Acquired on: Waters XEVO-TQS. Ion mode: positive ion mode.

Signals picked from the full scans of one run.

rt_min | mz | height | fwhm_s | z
0.32 | 118.056 | 1.3e8 | 39 | -
0.32 | 118.120 | 1.3e8 | 33 | -
0.32 | 118.248 | 1.3e8 | 35 | -
0.32 | 118.440 | 1.3e8 | 24 | -
0.32 | 121.706 | 1.3e8 | 47 | -
0.32 | 121.770 | 1.3e8 | 49 | -
0.32 | 121.898 | 1.3e8 | 51 | -
0.32 | 121.962 | 1.3e8 | 51 | -
0.32 | 122.026 | 1.3e8 | 51 | -
0.32 | 122.154 | 1.3e8 | 51 | -
0.32 | 122.218 | 1.3e8 | 51 | -
0.32 | 122.282 | 1.3e8 | 49 | -
0.32 | 122.346 | 1.3e8 | 47 | -
0.32 | 117.992 | 1.3e8 | 35 | -
0.32 | 104.479 | 1.3e8 | 16 | -
0.32 | 117.607 | 1.3e8 | 24 | -
0.32 | 117.800 | 1.3e8 | 33 | -
0.32 | 117.864 | 1.3e8 | 33 | -
0.32 | 117.928 | 1.3e8 | 35 | -
0.32 | 122.090 | 1.3e8 | 51 | -
0.32 | 161.666 | 1.3e8 | 8 | -
0.32 | 161.730 | 1.3e8 | 10 | -
0.32 | 161.858 | 1.3e8 | 12 | -
0.32 | 161.922 | 1.3e8 | 14 | -
0.32 | 162.050 | 1.3e8 | 12 | -
0.32 | 162.114 | 1.3e8 | 12 | -
0.32 | 162.178 | 1.3e8 | 12 | -
0.36 | 121.834 | 1.3e8 | 51 | -
0.39 | 123.243 | 1.3e8 | 29 | -
0.39 | 123.371 | 1.3e8 | 27 | -
0.63 | 122.539 | 1.3e8 | 27 | -
0.63 | 122.603 | 1.3e8 | 29 | -
0.63 | 122.667 | 1.3e8 | 29 | -
0.63 | 122.731 | 1.3e8 | 29 | -
0.63 | 122.795 | 1.3e8 | 29 | -
0.63 | 122.987 | 1.3e8 | 31 | -
0.63 | 123.051 | 1.3e8 | 31 | -
0.63 | 123.115 | 1.3e8 | 31 | -
0.63 | 123.179 | 1.3e8 | 29 | -
0.63 | 123.243 | 1.3e8 | 29 | -
0.63 | 123.307 | 1.3e8 | 29 | -
0.63 | 122.923 | 1.3e8 | 33 | -
0.63 | 122.859 | 1.3e8 | 31 | -
1.17 | 313.105 | 1.3e8 | 8 | -
1.17 | 313.041 | 1.3e8 | 8 | -
1.17 | 312.977 | 1.3e8 | 8 | -
1.85 | 145.080 | 1.3e8 | 149 | -
1.85 | 145.016 | 1.3e8 | 153 | -
1.85 | 144.824 | 1.3e8 | 153 | -
1.85 | 144.760 | 1.3e8 | 151 | -
1.89 | 144.952 | 1.3e8 | 159 | -
1.89 | 144.888 | 1.3e8 | 155 | -
1.89 | 145.208 | 1.3e8 | 145 | -
1.89 | 145.144 | 1.3e8 | 149 | -
1.89 | 144.696 | 1.3e8 | 151 | -
1.89 | 144.632 | 1.3e8 | 145 | -
1.92 | 144.568 | 1.3e8 | 114 | -
1.95 | 145.272 | 1.3e8 | 116 | -
1.95 | 144.504 | 1.3e8 | 104 | -
2.06 | 147.001 | 1.3e8 | 86 | -
2.09 | 147.194 | 1.3e8 | 82 | -
2.09 | 147.065 | 1.3e8 | 86 | -
2.12 | 145.336 | 1.3e8 | 92 | -
2.12 | 146.937 | 1.3e8 | 86 | -
2.16 | 146.809 | 1.3e8 | 86 | -
2.16 | 146.873 | 1.3e8 | 86 | -
2.16 | 147.130 | 1.3e8 | 86 | -
2.19 | 147.001 | 1.3e8 | 86 | -
2.23 | 146.745 | 1.3e8 | 84 | -
2.53 | 145.272 | 1.3e8 | 116 | -
2.53 | 144.504 | 1.3e8 | 104 | -
5.08 | 463.120 | 1.3e8 | 10 | -
5.08 | 463.184 | 1.3e8 | 10 | -
5.08 | 480.727 | 1.3e8 | 6 | -
5.08 | 480.663 | 1.3e8 | 6 | -
5.08 | 480.599 | 1.3e8 | 8 | -
5.11 | 462.864 | 1.3e8 | 10 | -
5.11 | 462.800 | 1.3e8 | 10 | -
5.11 | 462.032 | 1.3e8 | 6 | -
5.11 | 479.894 | 1.3e8 | 6 | -
5.11 | 479.830 | 1.3e8 | 8 | -
6.03 | 145.080 | 1.3e8 | 137 | -
6.24 | 415.742 | 1.3e8 | 12 | -
6.24 | 415.678 | 1.3e8 | 12 | -
6.24 | 415.614 | 1.3e8 | 12 | -
6.24 | 415.550 | 1.3e8 | 10 | -
6.24 | 415.421 | 1.3e8 | 10 | -
6.24 | 415.357 | 1.3e8 | 10 | -
6.24 | 415.293 | 1.3e8 | 10 | -
6.24 | 415.229 | 1.3e8 | 10 | -
6.24 | 415.165 | 1.3e8 | 10 | -
6.24 | 415.101 | 1.3e8 | 10 | -
6.24 | 414.653 | 1.3e8 | 12 | -
6.24 | 415.485 | 1.3e8 | 10 | -
6.30 | 612.164 | 1.3e8 | 8 | -
6.30 | 612.100 | 1.3e8 | 8 | -
6.30 | 612.036 | 1.3e8 | 8 | -
6.30 | 611.972 | 1.3e8 | 8 | -
6.30 | 611.908 | 1.3e8 | 8 | -
6.30 | 611.844 | 1.3e8 | 8 | -
